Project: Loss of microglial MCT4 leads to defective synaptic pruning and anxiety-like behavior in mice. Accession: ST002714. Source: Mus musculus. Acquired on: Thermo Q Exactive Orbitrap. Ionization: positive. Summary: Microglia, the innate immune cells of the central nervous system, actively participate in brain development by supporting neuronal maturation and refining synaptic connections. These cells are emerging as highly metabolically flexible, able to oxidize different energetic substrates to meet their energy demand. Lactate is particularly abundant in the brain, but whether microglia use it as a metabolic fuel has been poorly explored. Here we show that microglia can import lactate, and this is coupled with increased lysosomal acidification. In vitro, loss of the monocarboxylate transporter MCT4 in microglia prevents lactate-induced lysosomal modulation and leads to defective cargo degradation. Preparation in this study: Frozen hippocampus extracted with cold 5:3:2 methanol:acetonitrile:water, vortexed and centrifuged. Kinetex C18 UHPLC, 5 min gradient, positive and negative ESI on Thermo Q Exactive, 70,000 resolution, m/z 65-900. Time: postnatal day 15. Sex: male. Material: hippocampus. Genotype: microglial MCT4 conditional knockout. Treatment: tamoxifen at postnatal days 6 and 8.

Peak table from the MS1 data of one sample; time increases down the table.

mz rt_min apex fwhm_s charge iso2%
578.772 3.17 1.7e3 7 - -
116.107 3.18 5.2e4 17 - -
84.508 3.18 3.4e4 6 - -
102.091 3.18 2.2e4 4 - -
114.092 3.18 8.5e3 11 - -
199.181 3.18 5.1e3 14 - -
89.507 3.18 4.9e3 6 - -
290.269 3.18 4.7e3 10 - -
84.284 3.18 4.3e3 4 - -
84.911 3.18 3.9e3 4 - -
356.202 3.18 3.8e3 6 - -
81.505 3.18 3.6e3 4 - -
118.123 3.18 3.5e3 11 - -
88.112 3.18 3.3e3 5 - -
87.398 3.18 3.0e3 5 - -
667.607 3.18 2.2e3 11 - -
381.330 3.18 2.2e3 41 - -
94.053 3.18 2.0e3 6 - -
146.981 3.18 4.8e5 8 - -
124.087 3.18 2.2e5 20 - -
110.020 3.18 5.7e4 5 - -
113.071 3.18 5.1e4 10 - -
79.990 3.18 4.5e4 3 - -
122.925 3.18 4.5e4 3 - -
86.097 3.18 3.9e4 4 - -
74.071 3.18 3.8e4 7 - -
76.039 3.18 2.2e4 14 - -
84.058 3.18 1.7e4 4 - -
319.264 3.18 1.6e4 2 - -
105.954 3.18 1.6e4 5 - -
213.147 3.18 1.3e4 58 - -
106.951 3.18 1.1e4 4 - -
187.127 3.18 8.4e3 19 - -
190.912 3.18 7.5e3 4 - -
206.886 3.18 7.2e3 5 - -
81.988 3.18 4.9e3 3 - -
358.835 3.18 3.7e3 10 - -
105.039 3.18 3.4e3 6 - -
228.233 3.18 3.4e3 6 - -
102.034 3.18 3.3e3 4 - -
170.089 3.18 3.3e3 8 - -
84.945 3.18 3.3e3 5 - -
326.887 3.18 2.9e3 4 - -
234.170 3.18 2.1e3 12 - -
85.169 3.18 1.9e3 3 - -
130.069 3.18 1.9e3 10 - -
75.100 3.18 1.9e3 8 - -
86.909 3.18 1.8e3 4 - -
137.071 3.18 1.7e3 3 - -
601.487 3.18 1.7e3 4 - -
408.258 3.19 2.5e3 7 - -
152.047 3.20 1.7e3 8 - -
385.347 3.21 1.8e4 2 - -
367.337 3.21 1.2e4 2 - -
342.337 3.21 1.1e4 3 - -
138.058 3.21 5.3e3 4 - -
368.353 3.21 4.8e3 4 - -
252.175 3.21 2.4e3 10 - -
794.605 3.21 2.2e3 11 - -
171.094 3.21 2.1e3 8 - -
644.591 3.21 1.8e3 5 - -
137.116 3.21 1.8e3 6 - -
104.107 3.22 7.7e4 6 - -
140.082 3.22 2.0e4 2 - -
122.071 3.22 1.7e4 5 - -
179.093 3.22 1.6e4 2 - -
365.321 3.22 1.4e4 3 1 -
274.873 3.22 1.1e4 4 - -
144.976 3.22 7.8e3 4 - -
84.284 3.22 3.3e3 3 - -
397.325 3.22 2.2e3 6 - -
335.199 3.22 2.0e3 5 - -
169.978 3.22 1.6e3 10 - -
112.051 3.24 1.8e3 11 - -
170.097 3.24 4.5e5 17 1 -
146.981 3.24 4.5e5 2 - -
105.042 3.24 4.3e5 4 - -
153.139 3.24 1.5e5 8 - -
132.077 3.24 4.0e4 15 - -
274.274 3.24 1.8e4 9 1 -
522.356 3.24 1.7e4 18 - -
136.022 3.24 1.2e4 33 - -
358.217 3.24 1.2e4 8 - -
207.124 3.24 7.6e3 7 - -
103.006 3.24 5.1e3 3 - -
93.057 3.24 4.0e3 19 - -
81.505 3.24 3.6e3 3 - -
530.325 3.24 3.3e3 14 - -
480.309 3.24 3.2e3 8 - -
494.810 3.24 3.2e3 12 - -
148.061 3.24 3.0e3 11 - -
84.731 3.24 3.0e3 6 - -
87.399 3.24 2.9e3 4 - -
90.177 3.24 2.9e3 7 - -
227.010 3.24 2.3e3 21 - -
747.575 3.24 2.3e3 12 - -
125.000 3.24 2.2e3 4 - -
116.071 3.24 2.1e3 15 - -
781.593 3.24 2.1e3 6 - -
226.159 3.24 2.1e3 9 - -
89.953 3.24 2.0e3 4 - -
110.020 3.25 4.2e4 7 - -
118.086 3.25 2.2e4 8 - -
120.048 3.25 5.6e3 14 - -
110.522 3.25 4.4e3 6 - -
567.555 3.25 3.4e3 8 - -
100.076 3.25 3.3e3 13 - -
89.507 3.25 3.2e3 2 - -
130.050 3.25 2.1e3 37 - -
754.570 3.25 1.8e3 5 - -
85.040 3.26 2.1e4 2 - -
100.063 3.26 2.0e4 2 1 -
72.068 3.26 7.4e3 2 - -
99.055 3.26 5.9e3 4 - -
130.087 3.26 2.0e3 23 - -
120.081 3.26 2.0e3 13 - -
146.981 3.29 6.0e5 5 - -
103.955 3.29 3.8e4 4 - -
284.295 3.29 2.5e4 2 - -
144.977 3.29 1.0e4 11 - -
256.152 3.29 3.6e3 4 - -
359.221 3.29 2.6e3 7 - -
133.080 3.29 2.6e3 15 - -
91.006 3.29 2.5e3 6 - -
882.503 3.29 2.3e3 5 - -
69.045 3.30 1.7e5 9 - -
74.071 3.30 3.4e4 6 - -
820.527 3.30 9.6e3 10 1 -
152.022 3.30 8.4e3 9 - -
156.042 3.30 5.5e3 10 - -
848.558 3.30 5.5e3 7 - -
800.547 3.30 4.5e3 7 - -
342.861 3.30 3.3e3 13 - -
426.823 3.30 3.2e3 4 - -
414.333 3.30 2.3e3 7 - -
167.093 3.30 2.2e3 13 - -
847.545 3.30 2.0e3 3 - -
199.015 3.30 1.9e3 7 - -
140.069 3.30 1.8e3 5 - -
310.311 3.30 3.2e4 3 1 -
89.507 3.30 2.6e3 5 - -
153.139 3.31 2.0e5 6 - -
242.926 3.31 7.7e3 3 - -
375.215 3.31 7.0e3 13 - -
206.886 3.31 6.4e3 4 - -
812.522 3.31 6.3e3 15 - -
588.533 3.31 5.4e3 9 1 -
118.123 3.31 4.9e3 7 - -
276.872 3.31 3.9e3 5 - -
763.510 3.31 3.8e3 3 - -
463.333 3.31 3.2e3 4 - -
229.137 3.31 3.0e3 18 - -
84.284 3.31 2.9e3 12 - -
842.569 3.31 2.7e3 27 - -
89.841 3.31 2.6e3 30 - -
81.505 3.31 2.5e3 9 - -
816.557 3.31 2.3e3 5 - -
137.071 3.31 1.8e3 7 - -
774.600 3.31 1.7e3 3 - -
566.551 3.32 8.4e3 12 - -
113.071 3.33 1.2e5 8 - -
81.045 3.33 9.6e4 2 - -
140.082 3.33 6.5e4 2 - -
100.063 3.33 3.4e4 2 - -
99.055 3.33 2.8e4 2 - -
179.093 3.33 2.1e4 3 - -
71.061 3.33 1.7e4 3 - -
98.071 3.33 1.2e4 3 - -
72.068 3.33 1.1e4 2 - -
120.056 3.33 7.1e3 3 - -
68.050 3.33 6.2e3 3 - -
117.066 3.33 4.9e3 5 - -
125.083 3.33 3.0e3 12 - -
79.029 3.33 2.0e3 4 - -
105.039 3.34 6.0e3 6 - -
138.058 3.34 4.1e3 5 - -
821.084 3.35 2.0e3 5 - -
457.278 3.35 1.8e3 6 - -
84.045 3.36 4.9e4 5 - -
79.990 3.36 2.9e4 6 - -
796.527 3.36 1.6e4 30 - -
786.508 3.36 8.8e3 20 - -
298.347 3.36 3.5e3 19 - -
301.285 3.36 3.0e3 17 - -
106.039 3.37 6.9e3 7 - -
69.045 3.38 2.0e5 2 - -
103.955 3.38 4.9e4 4 - -
111.522 3.38 1.7e3 9 - -
104.107 3.39 7.4e4 8 - -
74.071 3.39 7.0e4 2 - -
336.326 3.39 9.7e3 2 - -
83.058 3.39 9.3e3 12 - -
359.241 3.39 7.4e3 6 - -
124.923 3.39 6.1e3 8 - -
89.507 3.39 3.5e3 7 - -
525.376 3.39 3.1e3 6 - -
174.938 3.39 2.7e3 5 - -
859.602 3.39 2.7e3 14 - -
111.039 3.39 2.5e3 7 - -
230.140 3.39 2.0e3 18 - -
